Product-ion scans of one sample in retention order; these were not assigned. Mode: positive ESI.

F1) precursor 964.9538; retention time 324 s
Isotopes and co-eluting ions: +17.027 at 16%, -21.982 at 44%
Mass | 554.9384 | 636.9419 | 636.9667 | 636.9810 | 702.9737 | 718.9351 | 718.9614 | 800.9242 | 800.9639 | 882.9539
intensity | 36 | 48 | 36 | 36 | 48 | 69 | 100 | 60 | 70 | 48

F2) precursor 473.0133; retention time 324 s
Mass | 62.9817 | 104.9879 | 128.9523 | 144.9275 | 144.9782 | 186.9912 | 226.9948 | 227.0372 | 227.0478 | 268.9961
intensity | 81 | 10 | 19 | 49 | 79 | 29 | 100 | 10 | 19 | 29

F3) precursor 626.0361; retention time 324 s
Mass | 104.9937 | 134.0197 | 186.9816 | 187.0009 | 268.9891 | 298.0085 | 408.9537 | 462.0456 | 490.9560 | 594.9203
intensity | 65 | 33 | 33 | 65 | 100 | 49 | 33 | 33 | 33 | 65

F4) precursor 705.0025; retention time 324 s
Mass | 268.9984 | 292.9456 | 293.9711 | 294.9719 | 374.9650 | 376.9677 | 398.9418 | 456.9519 | 458.9607 | 480.9104
intensity | 18 | 100 | 18 | 29 | 24 | 34 | 24 | 24 | 29 | 24

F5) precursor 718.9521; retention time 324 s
Mass | 144.9224 | 186.9893 | 268.9984 | 292.9553 | 308.9333 | 374.9432 | 390.9439 | 390.9633 | 390.9800 | 472.9194
intensity | 40 | 60 | 100 | 60 | 80 | 60 | 40 | 60 | 40 | 40

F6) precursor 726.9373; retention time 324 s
Mass | 128.9475 | 268.9891 | 316.9250 | 398.9138 | 398.9334 | 480.9320 | 562.8748 | 562.9515 | 644.9000 | 644.9285
intensity | 6 | 12 | 30 | 41 | 53 | 100 | 12 | 67 | 12 | 18

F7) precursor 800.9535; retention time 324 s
Mass | 269.0053 | 308.9234 | 390.9244 | 390.9494 | 472.9255 | 538.9702 | 554.9317 | 554.9648 | 554.9913 | 636.9525
intensity | 28 | 28 | 28 | 42 | 28 | 28 | 100 | 42 | 28 | 42

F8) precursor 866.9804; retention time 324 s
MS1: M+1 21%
Mass | 186.9932 | 268.9891 | 292.9649 | 374.9677 | 456.9639 | 538.9571 | 620.9741 | 702.9624 | 784.9774
intensity | 6 | 16 | 13 | 21 | 37 | 94 | 100 | 77 | 29

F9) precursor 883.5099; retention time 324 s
Mass | 268.9961 | 433.0000 | 515.0195 | 538.9603 | 596.9992 | 597.0233 | 679.0050 | 761.0054 | 843.0051 | 843.0295
intensity | 69 | 52 | 100 | 20 | 32 | 35 | 37 | 26 | 26 | 26

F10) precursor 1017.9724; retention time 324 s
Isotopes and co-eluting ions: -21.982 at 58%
Mass | 105.0023 | 186.9912 | 269.0007 | 350.9910 | 351.0200 | 515.0163 | 771.9334 | 785.9659 | 853.9749 | 894.9530
intensity | 20 | 40 | 40 | 20 | 20 | 40 | 40 | 40 | 100 | 40

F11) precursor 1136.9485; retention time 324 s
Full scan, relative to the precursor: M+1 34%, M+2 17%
Mass | 808.8935 | 808.9175 | 890.8967 | 890.9387 | 890.9638 | 890.9932 | 891.0099 | 972.9708 | 1054.9515 | 1136.9569
intensity | 9 | 15 | 15 | 25 | 15 | 18 | 12 | 100 | 64 | 36

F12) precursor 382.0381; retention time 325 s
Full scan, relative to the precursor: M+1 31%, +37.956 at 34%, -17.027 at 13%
Mass | 156.0056 | 156.0162 | 156.0337
intensity | 50 | 100 | 50

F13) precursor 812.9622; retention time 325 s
Mass | 268.9845 | 268.9984 | 269.0145 | 432.9854 | 567.0064 | 567.0432 | 679.2943
intensity | 25 | 100 | 50 | 25 | 25 | 25 | 25

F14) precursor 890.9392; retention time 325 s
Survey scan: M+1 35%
Mass | 480.9166 | 480.9443 | 562.9182 | 562.9482 | 644.9035 | 644.9249 | 726.9525 | 808.9015 | 808.9415 | 809.0054
intensity | 17 | 26 | 38 | 36 | 67 | 100 | 95 | 27 | 41 | 16

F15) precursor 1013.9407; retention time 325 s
Mass | 269.0030 | 808.9335 | 849.9185 | 849.9431 | 890.9009 | 890.9261 | 891.0057 | 931.9557 | 931.9944 | 972.9095
intensity | 67 | 67 | 100 | 100 | 67 | 100 | 100 | 100 | 67 | 67

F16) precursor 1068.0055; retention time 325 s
Mass | 448.9876 | 514.9876 | 530.9908 | 596.9855 | 612.9706 | 679.0160 | 776.9820 | 904.0352 | 1007.9734 | 1031.0083
intensity | 100 | 100 | 100 | 100 | 100 | 100 | 100 | 100 | 100 | 100

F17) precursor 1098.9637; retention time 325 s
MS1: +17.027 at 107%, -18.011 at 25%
Mass | 515.0195 | 597.0198 | 770.9850 | 852.9691 | 853.0102 | 866.9551 | 866.9882 | 934.9611 | 935.0126 | 948.9907
intensity | 67 | 67 | 67 | 100 | 67 | 67 | 100 | 67 | 100 | 67

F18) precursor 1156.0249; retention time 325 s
Mass | 350.9910 | 515.0099 | 843.0540 | 910.0363 | 992.0340 | 992.0649 | 1073.9686 | 1074.0837
intensity | 50 | 50 | 50 | 50 | 100 | 50 | 50 | 50

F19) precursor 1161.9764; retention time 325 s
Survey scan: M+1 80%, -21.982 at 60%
Mass | 268.9915 | 448.9757 | 515.0131 | 515.0291 | 530.9585 | 949.0383 | 1079.8712 | 1113.0046
intensity | 100 | 100 | 100 | 100 | 100 | 100 | 100 | 100

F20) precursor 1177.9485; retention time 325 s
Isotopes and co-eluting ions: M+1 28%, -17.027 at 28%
Mass | 515.0035 | 890.9806 | 1054.9241 | 1095.9403 | 1095.9868 | 1136.9285 | 1136.9854 | 1177.9310
intensity | 25 | 25 | 50 | 100 | 50 | 50 | 50 | 50

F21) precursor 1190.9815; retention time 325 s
Mass | 432.9854 | 514.9844 | 515.0067 | 530.9908 | 597.0060 | 679.0160 | 843.0173 | 858.9716 | 1022.9611 | 1149.9053
intensity | 100 | 67 | 67 | 67 | 67 | 67 | 67 | 67 | 67 | 100

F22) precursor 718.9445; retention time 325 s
Mass | 268.9963 | 292.9531 | 308.9385 | 374.9843 | 390.9247 | 390.9553 | 456.9583 | 456.9853 | 472.9290 | 554.9322
intensity | 19 | 48 | 100 | 19 | 39 | 39 | 19 | 19 | 29 | 39

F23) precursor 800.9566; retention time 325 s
Mass | 268.9917 | 292.9483 | 292.9651 | 308.9138 | 308.9434 | 374.9653 | 390.9414 | 472.9381 | 554.9355 | 636.9636
intensity | 40 | 60 | 40 | 40 | 60 | 40 | 40 | 100 | 80 | 80

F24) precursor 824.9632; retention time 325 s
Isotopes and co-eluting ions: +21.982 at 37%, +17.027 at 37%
Mass | 268.9917 | 332.9533 | 496.9120 | 496.9340 | 496.9559 | 578.9343 | 660.9180 | 660.9578 | 742.9492 | 742.9836
intensity | 50 | 50 | 50 | 50 | 50 | 100 | 100 | 100 | 100 | 100

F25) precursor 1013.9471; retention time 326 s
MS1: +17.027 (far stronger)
Mass | 268.9871 | 269.0078 | 808.9702 | 849.9561 | 890.9016 | 890.9436 | 890.9939 | 931.8879 | 931.9265 | 931.9565
intensity | 75 | 75 | 50 | 75 | 50 | 100 | 75 | 50 | 50 | 75

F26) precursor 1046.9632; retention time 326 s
Mass | 514.9944 | 702.9481 | 718.9431 | 718.9694 | 784.9781 | 800.9764 | 867.0096 | 882.9670 | 964.9363 | 964.9625
intensity | 19 | 25 | 25 | 25 | 25 | 56 | 32 | 100 | 41 | 86

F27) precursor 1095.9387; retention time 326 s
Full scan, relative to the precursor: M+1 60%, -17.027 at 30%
Mass | 530.9783 | 843.0588 | 931.9222 | 931.9908 | 972.9279 | 972.9848 | 1013.8988 | 1013.9704 | 1054.9204 | 1055.0071
intensity | 33 | 33 | 67 | 67 | 100 | 100 | 67 | 100 | 67 | 100

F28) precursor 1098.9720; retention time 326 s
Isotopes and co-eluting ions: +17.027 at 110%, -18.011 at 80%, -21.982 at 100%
Mass | 688.9835 | 770.9271 | 770.9818 | 843.0057 | 852.9658 | 866.9600 | 934.9447 | 934.9962 | 948.9872 | 1016.9841
intensity | 67 | 67 | 67 | 67 | 67 | 67 | 100 | 67 | 67 | 100

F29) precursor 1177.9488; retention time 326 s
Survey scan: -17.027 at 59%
Mass | 433.0004 | 1013.9391 | 1054.9341 | 1054.9797 | 1095.9087 | 1095.9552 | 1096.0204 | 1096.4484 | 1136.9058 | 1136.9863
intensity | 67 | 67 | 67 | 67 | 100 | 100 | 67 | 67 | 67 | 100

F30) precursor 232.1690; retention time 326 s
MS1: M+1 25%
Mass | 133.0925 | 146.0582 | 160.0634 | 160.0741 | 161.0909 | 232.1710
intensity | 8 | 16 | 8 | 24 | 100 | 40

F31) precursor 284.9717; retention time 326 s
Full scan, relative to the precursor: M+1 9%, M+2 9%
Mass | 104.9938 | 120.9642 | 232.1710
intensity | 100 | 80 | 20

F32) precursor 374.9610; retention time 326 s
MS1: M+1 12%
Mass | 128.9540
intensity | 100

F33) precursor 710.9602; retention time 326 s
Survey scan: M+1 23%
Mass | 128.9540 | 186.9875 | 187.0010 | 202.9601 | 269.0032 | 269.0216 | 284.9749 | 292.9603 | 300.9537 | 464.9502
intensity | 50 | 50 | 75 | 50 | 75 | 50 | 100 | 75 | 50 | 100

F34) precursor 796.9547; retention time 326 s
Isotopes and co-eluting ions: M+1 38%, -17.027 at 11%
Mass | 104.9894 | 128.9572 | 186.9952 | 268.9963 | 269.9951 | 292.9531 | 292.9627 | 433.0062 | 550.9175 | 750.8873
intensity | 26 | 39 | 64 | 100 | 13 | 39 | 39 | 26 | 26 | 39

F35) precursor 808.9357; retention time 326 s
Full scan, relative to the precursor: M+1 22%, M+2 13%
Mass | 104.9952 | 268.9848 | 269.0055 | 316.9203 | 316.9353 | 398.9281 | 480.9170 | 562.9286 | 644.9326 | 726.9455
intensity | 7 | 7 | 10 | 7 | 7 | 16 | 51 | 64 | 100 | 29

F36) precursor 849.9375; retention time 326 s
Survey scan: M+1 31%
Mass | 128.9524 | 186.9914 | 186.9991 | 268.9940 | 292.9603 | 292.9676 | 358.0131 | 522.0340 | 644.9398 | 849.9437
intensity | 67 | 67 | 67 | 100 | 67 | 33 | 33 | 33 | 33 | 67

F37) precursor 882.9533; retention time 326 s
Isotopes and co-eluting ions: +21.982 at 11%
Mass | 456.9583 | 472.9412 | 538.9771 | 554.9156 | 554.9421 | 620.9781 | 636.9495 | 702.9742 | 718.9431 | 800.9366
intensity | 30 | 41 | 51 | 40 | 88 | 40 | 100 | 41 | 59 | 30

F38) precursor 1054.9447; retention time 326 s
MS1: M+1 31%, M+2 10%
Mass | 269.0032 | 644.9112 | 644.9540 | 726.9341 | 808.9222 | 890.9352 | 931.9565 | 972.9279 | 1013.9838 | 1054.9478
intensity | 6 | 6 | 6 | 16 | 27 | 100 | 12 | 87 | 12 | 37

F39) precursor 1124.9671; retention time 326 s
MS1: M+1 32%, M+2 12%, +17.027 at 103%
Mass | 268.9917 | 878.9504 | 919.9282 | 920.0007 | 960.9333 | 960.9638 | 1001.9693 | 1002.0138 | 1004.9473 | 1042.9419
intensity | 39 | 31 | 23 | 23 | 23 | 39 | 100 | 31 | 39 | 23

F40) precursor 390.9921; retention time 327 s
Mass | 62.9829 | 104.9938 | 128.9508 | 128.9603 | 144.9310 | 144.9902 | 149.0298 | 226.9908 | 227.0056 | 227.0437
intensity | 100 | 31 | 10 | 10 | 77 | 52 | 31 | 52 | 21 | 21

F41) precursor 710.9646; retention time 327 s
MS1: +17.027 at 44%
Mass | 104.9952 | 186.9991 | 202.9681 | 269.0009 | 284.9773 | 300.9341 | 300.9488 | 464.9532 | 530.9913 | 644.9326
intensity | 50 | 75 | 50 | 75 | 100 | 75 | 50 | 75 | 50 | 75

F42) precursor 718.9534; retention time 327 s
Mass | 136.9377 | 144.9259 | 268.9847 | 268.9986 | 292.9603 | 308.9385 | 390.9330 | 456.9583 | 472.9472 | 554.9487
intensity | 30 | 45 | 30 | 45 | 45 | 100 | 60 | 45 | 79 | 75

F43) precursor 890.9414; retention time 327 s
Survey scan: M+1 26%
Mass | 269.0009 | 398.9281 | 480.9293 | 562.9319 | 644.9432 | 685.9254 | 726.9303 | 767.9529 | 808.9341 | 890.9519
intensity | 17 | 10 | 19 | 51 | 100 | 10 | 85 | 14 | 47 | 10

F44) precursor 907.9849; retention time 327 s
Mass | 104.9894 | 186.9933 | 269.0009 | 433.0179 | 515.0007 | 515.0422 | 597.0237 | 620.9816 | 702.9294 | 702.9741
intensity | 8 | 23 | 100 | 17 | 11 | 8 | 8 | 8 | 8 | 8

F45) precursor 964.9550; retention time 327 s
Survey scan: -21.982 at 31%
Mass | 554.9321 | 636.9636 | 702.9667 | 718.9430 | 718.9957 | 784.9308 | 784.9584 | 800.9406 | 882.9293 | 883.0045
intensity | 28 | 46 | 28 | 87 | 49 | 28 | 37 | 100 | 63 | 46

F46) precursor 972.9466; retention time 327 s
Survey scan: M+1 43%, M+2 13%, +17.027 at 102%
Mass | 268.9963 | 269.0124 | 562.9553 | 644.9183 | 644.9825 | 726.9454 | 808.9501 | 849.9396 | 849.9929 | 890.9519
intensity | 9 | 7 | 7 | 39 | 9 | 64 | 100 | 9 | 7 | 69

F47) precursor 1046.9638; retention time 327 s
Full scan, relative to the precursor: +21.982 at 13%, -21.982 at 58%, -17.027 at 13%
Mass | 636.9387 | 718.9354 | 800.9127 | 800.9644 | 801.0082 | 866.9806 | 882.9627 | 964.9711 | 965.0279 | 1046.9756
intensity | 33 | 40 | 60 | 62 | 25 | 25 | 100 | 63 | 25 | 40

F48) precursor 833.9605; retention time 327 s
Mass | 186.9875 | 186.9952 | 202.9601 | 202.9781 | 268.9847 | 268.9963 | 284.9773 | 586.8832 | 587.9050 | 668.8969
intensity | 67 | 100 | 67 | 67 | 100 | 67 | 100 | 67 | 100 | 67

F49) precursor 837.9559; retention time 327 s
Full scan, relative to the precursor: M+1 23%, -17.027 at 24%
Mass | 104.9894 | 105.0010 | 186.9971 | 269.0009 | 292.9579 | 292.9699 | 350.9886 | 432.9945 | 456.9643 | 714.9434
intensity | 16 | 16 | 41 | 100 | 33 | 16 | 16 | 16 | 16 | 25

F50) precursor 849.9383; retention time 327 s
Mass | 128.9508 | 186.9933 | 268.9847 | 292.9651 | 644.9290 | 685.9401 | 685.9622 | 726.9379 | 726.9644 | 767.9335
intensity | 100 | 50 | 100 | 50 | 50 | 50 | 75 | 50 | 50 | 50

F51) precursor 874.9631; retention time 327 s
Mass | 104.9938 | 186.9895 | 202.9701 | 268.9986 | 284.9702 | 448.9701 | 530.9848 | 531.0074 | 546.9501 | 546.9764
intensity | 20 | 80 | 80 | 100 | 100 | 60 | 40 | 80 | 100 | 40

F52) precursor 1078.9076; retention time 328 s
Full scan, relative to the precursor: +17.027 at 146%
Mass | 268.9917 | 269.0009 | 750.9720 | 832.8609 | 832.9420 | 914.8633 | 914.9100 | 996.9048 | 996.9537 | 996.9670
intensity | 40 | 20 | 20 | 40 | 40 | 40 | 100 | 100 | 60 | 40

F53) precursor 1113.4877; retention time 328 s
Mass | 620.9711 | 784.9780 | 785.0016 | 866.9641 | 867.9615 | 948.9785 | 950.0176 | 1031.0092 | 1031.9614 | 1032.0201
intensity | 34 | 71 | 66 | 100 | 34 | 70 | 68 | 34 | 43 | 45

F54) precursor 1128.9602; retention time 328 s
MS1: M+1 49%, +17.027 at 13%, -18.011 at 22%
Mass | 784.9780 | 800.9525 | 866.9682 | 882.9335 | 948.9525 | 949.0217 | 964.9668 | 1030.9640 | 1046.9756 | 1047.0256
intensity | 23 | 30 | 23 | 40 | 38 | 30 | 100 | 30 | 69 | 30

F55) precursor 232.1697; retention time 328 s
Mass | 132.0846 | 133.0926 | 146.0617 | 160.0689 | 160.0778 | 161.0893 | 232.1713
intensity | 8 | 25 | 8 | 8 | 17 | 100 | 63

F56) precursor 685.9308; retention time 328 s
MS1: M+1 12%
Mass | 104.9766 | 104.9953 | 128.9509 | 186.9993 | 202.9663 | 269.0012 | 292.9630 | 292.9751 | 358.0002 | 358.0401
intensity | 25 | 50 | 100 | 75 | 25 | 100 | 50 | 25 | 25 | 50

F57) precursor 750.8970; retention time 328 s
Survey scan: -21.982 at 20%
Mass | 128.9557 | 268.9966 | 422.8790 | 504.8661 | 504.8724 | 504.9009 | 586.8533 | 586.8941 | 586.9146 | 668.9122
intensity | 25 | 17 | 17 | 33 | 33 | 41 | 41 | 100 | 95 | 25

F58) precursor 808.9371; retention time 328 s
Mass | 268.9850 | 268.9989 | 316.9156 | 398.9398 | 480.9082 | 480.9329 | 562.9059 | 644.9225 | 726.9008 | 726.9349
intensity | 10 | 13 | 13 | 24 | 32 | 68 | 74 | 100 | 32 | 37

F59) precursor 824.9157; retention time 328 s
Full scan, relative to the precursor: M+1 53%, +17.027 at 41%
Mass | 186.9935 | 268.9897 | 496.9376 | 578.8943 | 578.9551 | 578.9720 | 660.8934 | 660.9187 | 660.9548 | 660.9838
intensity | 67 | 33 | 67 | 67 | 67 | 67 | 67 | 67 | 100 | 67

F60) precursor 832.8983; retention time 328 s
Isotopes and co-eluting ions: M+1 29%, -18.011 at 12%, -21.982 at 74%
Mass | 268.9919 | 422.8761 | 504.8630 | 504.8819 | 586.8397 | 586.8839 | 668.8540 | 668.9158 | 750.8843 | 750.8997
intensity | 17 | 9 | 9 | 17 | 9 | 70 | 17 | 54 | 100 | 63

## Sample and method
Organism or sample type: Homo sapiens
MS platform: ABI Sciex 6600 TripleTOF
This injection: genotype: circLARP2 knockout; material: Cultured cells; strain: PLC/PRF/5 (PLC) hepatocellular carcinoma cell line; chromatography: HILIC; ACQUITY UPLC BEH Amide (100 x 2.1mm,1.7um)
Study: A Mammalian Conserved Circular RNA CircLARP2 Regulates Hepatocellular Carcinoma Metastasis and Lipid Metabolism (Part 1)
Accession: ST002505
